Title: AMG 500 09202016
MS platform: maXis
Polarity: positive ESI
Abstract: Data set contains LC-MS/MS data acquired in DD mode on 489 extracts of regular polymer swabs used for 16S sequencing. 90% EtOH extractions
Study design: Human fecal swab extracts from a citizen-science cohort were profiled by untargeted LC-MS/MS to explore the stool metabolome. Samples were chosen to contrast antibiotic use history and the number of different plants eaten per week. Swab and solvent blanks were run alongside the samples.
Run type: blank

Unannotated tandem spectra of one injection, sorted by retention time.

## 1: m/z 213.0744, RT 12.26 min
strong (>30%): 213.0746
medium (5-30%): 131.9740 149.1311 177.0912 204.0615

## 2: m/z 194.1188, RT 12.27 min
strong (>30%): 135.0439 194.1189
medium (5-30%): 87.0475 89.0612 153.1164 170.9176

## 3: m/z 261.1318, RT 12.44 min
strong (>30%): 261.1307
medium (5-30%): 249.9152 259.1175
weak (<5%): 86.0942 123.1158 134.0678 162.0485 177.1586 208.8784 226.8993 242.1549 256.8838

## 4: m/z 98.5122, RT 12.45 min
strong (>30%): 87.0032 96.0103
medium (5-30%): 86.0087 88.0031 95.0101 95.0593

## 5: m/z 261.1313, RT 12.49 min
strong (>30%): 261.1332
medium (5-30%): 226.9027 259.1140

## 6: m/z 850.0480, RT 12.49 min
strong (>30%): 808.0031
medium (5-30%): 245.9312 246.9297 299.9276 563.9675 675.9852 809.0146 850.0439
weak (<5%): 120.0019 151.9473 212.9181 543.9683 581.4257 635.9732 768.7018

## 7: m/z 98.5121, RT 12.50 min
strong (>30%): 87.0028 96.0095
medium (5-30%): 77.9994 88.9513 90.9515 95.0125 95.8890 96.1025

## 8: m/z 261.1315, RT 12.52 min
strong (>30%): 261.1308
medium (5-30%): 226.1512 259.1151
weak (<5%): 139.1089 158.9016 176.8886 184.8889 202.9130 204.9001 211.9016 224.8802 236.8675 259.1699

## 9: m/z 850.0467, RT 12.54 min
strong (>30%): 808.0012
medium (5-30%): 164.9624 245.9341 246.9229 317.9342 431.9465 451.9569 543.9660 675.9863 808.9302 808.9962 810.0004 850.0516
weak (<5%): 315.9444 319.9470

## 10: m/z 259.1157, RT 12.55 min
strong (>30%): 259.1161
medium (5-30%): 100.0784 168.1458 226.8938
weak (<5%): 81.0689 85.1016 140.9592 174.9901 185.1237 207.8800 234.8819 254.9429

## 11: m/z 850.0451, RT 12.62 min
strong (>30%): 808.0024
medium (5-30%): 173.9911 212.9163 245.9346 247.9308 299.9239 319.9382 339.9468 449.9561 451.9469 563.9653 583.9777 635.9720 655.9838 675.9849 676.9879 808.9951 850.0559
weak (<5%): 246.9238 451.8010 695.9997 779.9313

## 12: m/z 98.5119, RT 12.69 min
strong (>30%): 87.0038 96.0098
medium (5-30%): 78.0003 86.0073 96.1149
weak (<5%): 95.0094

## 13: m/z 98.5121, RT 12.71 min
strong (>30%): 87.0038 96.0095
medium (5-30%): 77.9978 90.9478 95.0130
weak (<5%): 87.0328 87.0945

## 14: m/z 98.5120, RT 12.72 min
strong (>30%): 87.0040 96.0093
medium (5-30%): 77.9976 88.0067

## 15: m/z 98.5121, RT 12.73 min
strong (>30%): 87.0040 96.0091
medium (5-30%): 77.9976 86.0083 96.1346 97.0114

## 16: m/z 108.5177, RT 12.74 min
strong (>30%): 87.0042 95.0127 96.0119
medium (5-30%): 86.0068 90.9025 94.0112 97.0085 98.0159 104.0129 106.0143

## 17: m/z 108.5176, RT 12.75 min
strong (>30%): 87.0040 94.0124 96.0104 105.0126
medium (5-30%): 76.9315 77.0019 85.0079 86.0071 87.0627 90.8868 97.0086 98.0137 99.0150 104.9252 106.0132 106.9654 107.0118

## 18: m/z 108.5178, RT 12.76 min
strong (>30%): 87.0033 96.0093 97.0118 106.0155
medium (5-30%): 86.0112 90.9461 95.0121 103.0155 104.9983 106.0354 107.0134

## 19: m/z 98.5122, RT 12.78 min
strong (>30%): 87.0039 96.0095 97.0104
medium (5-30%): 77.9990 88.0020 88.0239 92.9486 95.0100
weak (<5%): 86.0038 89.0013 93.9547

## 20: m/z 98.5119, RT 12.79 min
strong (>30%): 87.0041 96.0094 97.0097
medium (5-30%): 84.0014 86.0068 88.0054
weak (<5%): 87.0552

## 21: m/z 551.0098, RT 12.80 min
strong (>30%): 95.0100 115.9616 133.9737 151.9813 527.9939 537.0002
medium (5-30%): 117.9616 135.9702 229.9198 246.9188 247.9330 248.9190 266.9229 317.9391 424.9827 453.9453 480.9912 482.9895 497.4845 526.4838 526.9987 527.4967 528.4959 528.9916 529.9846 537.9949 539.5172 543.9516

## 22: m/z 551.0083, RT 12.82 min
strong (>30%): 95.0097 115.9635 133.9722 247.9350 471.9875 526.9921 527.9935 528.4990 536.9970 537.4972 538.0020
medium (5-30%): 74.9361 76.9326 117.9598 119.9564 184.9533 212.9135 216.9563 246.9182 321.9278 453.9440 470.9806 480.9932 481.9866 506.4703 526.4951 527.4953 528.9965

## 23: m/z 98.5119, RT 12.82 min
strong (>30%): 87.0041 96.0094 97.0095
medium (5-30%): 88.0033 90.9468 95.0112
weak (<5%): 77.9991 86.0076

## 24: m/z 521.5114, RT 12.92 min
strong (>30%): 442.4793 460.4856 498.4931 507.4970
medium (5-30%): 158.9258 215.9026 227.9314 245.9357 247.9335 250.9180 250.9507 308.9333 376.8271 395.4872 404.4888 406.9843 432.4796 442.9904 446.7289 451.4994 451.9994 498.4221 498.6967 498.7251 507.9908 508.5299 508.8384 516.5020

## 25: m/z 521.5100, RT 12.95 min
strong (>30%): 442.4861 451.4923 498.4928 507.5016
medium (5-30%): 164.9623 245.9399 256.9650 283.0359 311.8158 348.9898 363.8002 374.2247 395.4881 395.9954 397.9914 404.4905 404.9866 432.2711 448.8282 452.0022 454.9275 456.4947 463.0064 491.9908 498.9560 508.0047 516.5093 518.9970
